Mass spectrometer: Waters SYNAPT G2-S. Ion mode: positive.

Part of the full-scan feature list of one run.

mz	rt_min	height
810.753	1.96	3.5e3
493.311	1.96	3.0e3
763.216	1.96	2.4e3
1089.572	1.96	2.3e3
639.608	1.96	2.2e3
277.104	1.98	8.7e3
405.223	1.98	2.5e3
324.324	1.98	1.8e3
564.358	2.00	1.8e3
272.258	2.01	5.7e3
793.542	2.01	3.1e3
365.156	2.03	8.5e3
231.251	2.03	7.0e3
675.198	2.06	3.8e3
545.379	2.06	2.9e3
711.359	2.06	2.6e3
881.591	2.06	2.4e3
600.469	2.06	2.3e3
897.458	2.06	1.9e3
370.431	2.06	1.7e3
538.488	2.08	4.2e3
681.490	2.08	3.0e3
684.564	2.08	2.6e3
512.413	2.08	2.3e3
331.209	2.08	1.7e3
273.260	2.08	1.6e3
552.504	2.09	5.3e3
535.468	2.09	4.9e3
810.747	2.09	4.6e3
824.763	2.09	4.1e3
876.795	2.09	3.1e3
983.280	2.09	2.6e3
993.737	2.09	2.5e3
1128.309	2.09	2.3e3
481.424	2.09	1.9e3
356.069	2.09	1.5e3
441.320	2.11	5.7e3
836.765	2.11	4.9e3
768.702	2.11	3.3e3
795.723	2.11	3.1e3
413.291	2.11	2.7e3
638.568	2.11	2.6e3
325.211	2.11	2.4e3
846.750	2.11	2.4e3
566.519	2.11	2.4e3
700.559	2.11	2.0e3
1189.773	2.11	1.9e3
822.748	2.13	7.0e3
820.733	2.13	6.0e3
524.472	2.13	4.3e3
615.452	2.13	3.2e3
603.530	2.13	3.1e3
792.702	2.13	3.1e3
547.469	2.13	3.0e3
332.559	2.13	2.9e3
862.778	2.13	2.6e3
343.310	2.13	2.4e3
635.408	2.13	2.4e3
763.211	2.13	2.3e3
663.463	2.13	2.3e3
363.372	2.13	2.3e3
641.364	2.13	2.2e3
284.294	2.13	2.2e3
781.704	2.13	2.1e3
389.250	2.13	2.0e3
298.346	2.13	1.9e3
787.461	2.13	1.6e3
427.304	2.15	5.1e3
834.749	2.15	4.6e3
521.454	2.15	4.6e3
495.438	2.15	4.4e3
1055.287	2.15	4.3e3
638.604	2.15	3.9e3
957.492	2.15	3.2e3
1013.679	2.15	3.1e3
728.588	2.15	2.6e3
299.258	2.15	2.5e3
874.782	2.15	2.0e3
752.446	2.15	1.9e3
316.283	2.15	1.7e3
338.341	2.16	8.5e3
577.516	2.16	5.8e3
563.500	2.16	4.7e3
796.732	2.16	4.7e3
806.719	2.16	3.6e3
910.249	2.16	3.6e3
1077.305	2.16	3.2e3
469.350	2.16	3.1e3
845.676	2.16	3.0e3
455.335	2.16	2.9e3
689.196	2.16	2.7e3
837.568	2.16	2.7e3
695.432	2.16	2.5e3
593.439	2.16	2.5e3
332.524	2.16	2.3e3
399.324	2.16	2.3e3
332.378	2.16	2.2e3
363.308	2.16	2.1e3
665.419	2.16	1.9e3
561.484	2.16	1.9e3
672.409	2.16	1.7e3
509.454	2.18	5.8e3
1060.280	2.18	5.7e3
313.273	2.18	5.2e3
550.489	2.18	4.1e3
782.717	2.18	4.1e3
780.704	2.18	4.0e3
483.364	2.18	3.8e3
809.737	2.18	3.6e3
721.477	2.18	3.2e3
752.676	2.18	3.1e3
788.614	2.18	3.1e3
885.710	2.18	2.7e3
655.377	2.18	2.4e3
739.236	2.18	2.3e3
256.263	2.18	2.2e3
608.382	2.18	2.2e3
612.553	2.18	2.1e3
682.633	2.18	1.8e3
794.718	2.20	6.0e3
780.252	2.20	5.9e3
369.350	2.20	4.5e3
579.532	2.20	3.6e3
634.172	2.20	3.6e3
821.736	2.20	3.5e3
411.371	2.20	3.4e3
984.266	2.20	2.9e3
766.688	2.20	2.9e3
717.363	2.20	2.4e3
556.439	2.20	2.1e3
341.304	2.20	2.1e3
282.278	2.20	2.0e3
100.112	2.21	5.0e3
897.720	2.21	3.6e3
357.239	2.21	3.5e3
637.463	2.21	3.0e3
853.427	2.21	2.2e3
365.276	2.21	2.1e3
346.250	2.21	1.7e3
349.181	2.21	1.6e3
846.696	2.23	3.8e3
857.706	2.23	3.1e3
331.237	2.23	2.9e3
883.699	2.23	2.7e3
324.253	2.23	2.2e3
283.174	2.23	2.0e3
809.533	2.25	2.6e3
717.164	2.25	2.2e3
520.330	2.25	2.1e3
811.754	2.25	1.7e3
925.630	2.25	1.6e3
874.359	2.27	4.7e3
1055.294	2.27	4.4e3
794.259	2.27	2.9e3
1014.662	2.27	2.6e3
781.254	2.27	2.3e3
512.415	2.27	1.9e3
331.208	2.27	1.8e3
546.394	2.27	1.7e3
761.390	2.27	1.7e3
659.979	2.27	1.6e3
724.217	2.28	3.8e3
705.484	2.28	3.0e3
705.511	2.28	2.3e3
371.226	2.28	2.1e3
904.686	2.28	2.0e3
666.637	2.28	2.0e3
733.546	2.30	2.9e3
821.735	2.30	2.3e3
992.735	2.30	2.2e3
717.502	2.30	1.9e3
980.593	2.30	1.9e3
523.598	2.30	1.9e3
663.450	2.32	4.3e3
721.515	2.32	2.8e3
875.360	2.32	2.8e3
788.605	2.32	2.7e3
621.396	2.32	2.4e3
789.595	2.32	1.9e3
118.086	2.33	2.7e3
455.112	2.33	1.7e3
564.355	2.33	1.6e3
722.495	2.35	3.4e3
640.593	2.35	3.1e3
1060.287	2.35	2.5e3
517.346	2.35	2.0e3
194.118	2.35	2.0e3
363.372	2.35	1.5e3
454.212	2.35	1.4e3
745.548	2.37	3.4e3
775.621	2.37	3.2e3
747.553	2.37	3.1e3
816.630	2.37	2.7e3
1057.696	2.37	2.4e3
986.640	2.37	1.5e3
871.706	2.40	8.6e3
830.666	2.40	7.8e3
813.633	2.40	7.2e3
839.644	2.40	6.0e3
897.723	2.40	5.2e3
1014.671	2.40	4.2e3
881.694	2.40	3.8e3
799.617	2.40	3.8e3
957.676	2.40	3.7e3
896.711	2.40	3.7e3
923.741	2.40	3.7e3
885.719	2.40	3.6e3
899.741	2.40	3.3e3
868.681	2.40	3.3e3
706.493	2.40	3.1e3
445.291	2.40	2.9e3
1001.686	2.40	2.9e3
925.615	2.40	2.8e3
1000.691	2.40	2.4e3
678.461	2.40	2.4e3
561.261	2.40	2.3e3
854.666	2.40	2.3e3
459.271	2.40	2.3e3
347.181	2.40	2.2e3
649.424	2.40	2.1e3
787.456	2.40	1.7e3
1027.644	2.40	1.6e3
789.630	2.41	7.4e3
787.618	2.41	6.4e3
831.656	2.41	4.9e3
497.234	2.41	4.8e3
802.637	2.41	4.0e3
701.406	2.41	4.0e3
884.716	2.41	3.2e3
913.467	2.41	3.1e3
485.300	2.41	3.1e3
781.390	2.41	3.0e3
458.272	2.41	3.0e3
943.696	2.41	2.9e3
957.497	2.41	2.8e3
629.312	2.41	2.8e3
759.557	2.41	2.8e3
893.694	2.41	2.5e3
661.461	2.41	2.2e3
732.524	2.41	2.2e3
501.351	2.41	1.8e3
1061.555	2.41	1.6e3
112.896	2.43	7.2e3
927.181	2.43	4.7e3
510.288	2.43	3.6e3
707.127	2.43	3.4e3
773.586	2.43	3.1e3
405.224	2.43	3.0e3
749.515	2.43	2.8e3
554.313	2.43	2.8e3
765.501	2.43	2.4e3
985.717	2.43	2.2e3
873.705	2.43	2.2e3
1151.236	2.43	2.0e3
605.283	2.43	2.0e3
853.433	2.43	2.0e3
381.108	2.43	1.9e3
860.716	2.43	1.8e3
511.248	2.43	1.7e3
734.532	2.43	1.7e3
429.296	2.43	1.5e3
503.334	2.43	1.5e3
1102.726	2.43	1.4e3
471.286	2.43	1.4e3
870.690	2.45	5.2e3
375.212	2.45	5.1e3
541.259	2.45	4.0e3
437.204	2.45	3.7e3
677.463	2.45	3.6e3
114.894	2.45	2.9e3
753.474	2.45	2.8e3
1076.223	2.45	2.8e3
403.109	2.45	2.7e3
693.338	2.45	2.4e3
761.391	2.45	2.1e3
774.608	2.45	2.0e3
421.182	2.45	1.9e3
633.436	2.45	1.8e3
973.502	2.45	1.8e3
809.407	2.45	1.8e3
463.327	2.45	1.8e3
547.358	2.45	1.6e3
176.876	2.47	8.9e3
122.925	2.47	7.6e3
853.164	2.47	6.9e3
136.940	2.47	6.6e3
1013.666	2.47	6.4e3
268.999	2.47	5.8e3
1001.201	2.47	4.2e3
220.902	2.47	3.8e3
304.862	2.47	3.8e3
702.414	2.47	3.4e3
579.346	2.47	3.2e3
721.487	2.47	2.8e3
212.843	2.47	2.6e3
737.363	2.47	2.6e3
335.145	2.47	2.3e3
178.874	2.47	2.2e3
605.400	2.47	2.0e3
381.078	2.47	2.0e3
869.561	2.47	1.8e3
733.533	2.48	4.3e3
680.405	2.48	3.0e3
1099.223	2.48	2.9e3
673.337	2.48	2.8e3
649.310	2.48	2.7e3
467.220	2.48	2.3e3
332.638	2.48	2.0e3
363.067	2.48	1.9e3
591.386	2.48	1.7e3
509.232	2.48	1.7e3
310.213	2.50	2.5e3
589.404	2.50	2.3e3
430.240	2.50	2.3e3
732.516	2.50	2.1e3
731.345	2.50	2.0e3
658.394	2.50	1.9e3
721.354	2.50	1.9e3
898.738	2.50	1.7e3
457.327	2.50	1.6e3
479.277	2.50	1.5e3
867.679	2.52	5.9e3
437.312	2.52	5.2e3
859.708	2.52	4.6e3
747.543	2.52	4.3e3
895.708	2.52	4.2e3
233.078	2.52	3.3e3
869.441	2.52	3.2e3
803.623	2.52	2.6e3
705.518	2.52	2.5e3
891.658	2.52	2.4e3
833.679	2.52	2.2e3
678.472	2.52	2.0e3
853.560	2.52	2.0e3
914.466	2.52	1.9e3
971.722	2.52	1.9e3
759.540	2.52	1.5e3
1133.592	2.52	1.5e3
409.182	2.53	7.4e3
348.325	2.53	4.5e3
258.110	2.53	3.4e3
761.602	2.53	3.3e3
688.195	2.53	2.6e3
423.195	2.53	2.4e3
465.207	2.53	2.4e3
761.564	2.53	2.2e3
677.508	2.53	2.2e3
693.456	2.53	2.1e3
735.516	2.53	2.1e3
921.721	2.53	2.1e3
800.623	2.53	2.0e3
863.632	2.53	2.0e3
236.992	2.53	1.9e3
718.511	2.53	1.8e3
759.587	2.53	1.8e3
1089.571	2.53	1.7e3
561.375	2.53	1.6e3
400.376	2.53	1.6e3
719.519	2.55	5.8e3
787.611	2.55	5.4e3
499.105	2.55	5.1e3
873.716	2.55	3.4e3
706.503	2.55	3.4e3
985.703	2.55	3.3e3
488.355	2.55	2.7e3
692.491	2.55	2.6e3
585.353	2.55	2.4e3
738.230	2.55	2.4e3
969.638	2.55	2.4e3
318.278	2.55	2.4e3
703.484	2.55	2.0e3
1057.685	2.55	1.8e3
427.303	2.55	1.7e3
775.574	2.55	1.7e3
372.345	2.55	1.4e3
733.567	2.55	1.2e3
164.128	2.57	7.4e3
801.632	2.57	7.4e3
186.088	2.57	6.5e3
156.043	2.57	6.4e3
1117.326	2.57	5.9e3
104.107	2.57	5.1e3
856.680	2.57	4.9e3
773.602	2.57	4.3e3
732.535	2.57	3.1e3
845.661	2.57	2.9e3
532.383	2.57	2.7e3
1015.674	2.57	2.6e3
958.680	2.57	2.5e3
899.728	2.57	2.5e3
533.338	2.57	2.5e3
133.087	2.57	2.4e3
776.618	2.57	2.2e3
633.430	2.57	2.2e3
1001.525	2.57	2.1e3
944.697	2.57	1.9e3
649.477	2.57	1.8e3
242.283	2.57	1.5e3
804.653	2.59	4.2e3
828.649	2.59	3.9e3
